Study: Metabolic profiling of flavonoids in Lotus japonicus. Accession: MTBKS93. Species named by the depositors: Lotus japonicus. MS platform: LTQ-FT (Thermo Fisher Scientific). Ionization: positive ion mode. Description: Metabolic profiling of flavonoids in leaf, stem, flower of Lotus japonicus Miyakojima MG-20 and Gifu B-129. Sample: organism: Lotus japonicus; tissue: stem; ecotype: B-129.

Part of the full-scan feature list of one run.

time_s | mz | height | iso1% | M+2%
2327 | 344.6401 | 1.5e4 | - | -
2327 | 613.3214 | 1.4e4 | - | -
2327 | 222.4333 | 1.2e4 | - | -
2327 | 547.1814 | 1.1e4 | - | -
2327 | 1290.4472 | 1.1e4 | 86 | -
2327 | 222.4320 | 1.0e4 | - | -
2327 | 721.2189 | 9.7e3 | - | -
2327 | 229.1411 | 9.1e3 | - | -
2327 | 1123.7901 | 7.3e3 | 89 | -
2327 | 334.1466 | 7.3e3 | - | -
2329 | 705.2534 | 2.0e4 | - | -
2329 | 1007.3390 | 1.2e4 | - | -
2329 | 868.2876 | 1.2e4 | - | -
2329 | 305.1443 | 8.8e3 | - | -
2329 | 1125.6112 | 7.8e3 | - | -
2329 | 551.8466 | 7.6e3 | - | -
2329 | 1101.7653 | 5.4e3 | - | -
2332 | 1215.4767 | 2.9e4 | 75 | -
2332 | 494.1957 | 2.5e4 | - | -
2332 | 294.5962 | 2.2e4 | - | -
2332 | 312.1151 | 2.2e4 | - | -
2332 | 645.1588 | 1.6e4 | - | -
2332 | 1230.4244 | 1.6e4 | - | -
2332 | 294.5939 | 1.0e4 | - | -
2332 | 312.1120 | 7.2e3 | - | -
2332 | 367.2378 | 7.0e3 | 57 | -
2334 | 343.1753 | 2.2e4 | - | -
2334 | 374.5668 | 2.0e4 | - | -
2334 | 1142.4292 | 1.8e4 | - | -
2334 | 1069.5147 | 1.2e4 | - | -
2334 | 1119.6841 | 1.1e4 | - | -
2334 | 314.5921 | 6.2e3 | - | -
2334 | 270.1410 | 4.5e3 | - | -
2337 | 718.2538 | 2.7e4 | 40 | -
2337 | 536.2244 | 2.1e4 | - | -
2337 | 541.1796 | 1.4e4 | - | -
2337 | 550.8412 | 1.2e4 | - | -
2337 | 259.6045 | 1.2e4 | - | -
2337 | 268.1166 | 1.2e4 | - | -
2337 | 1127.4800 | 1.0e4 | - | -
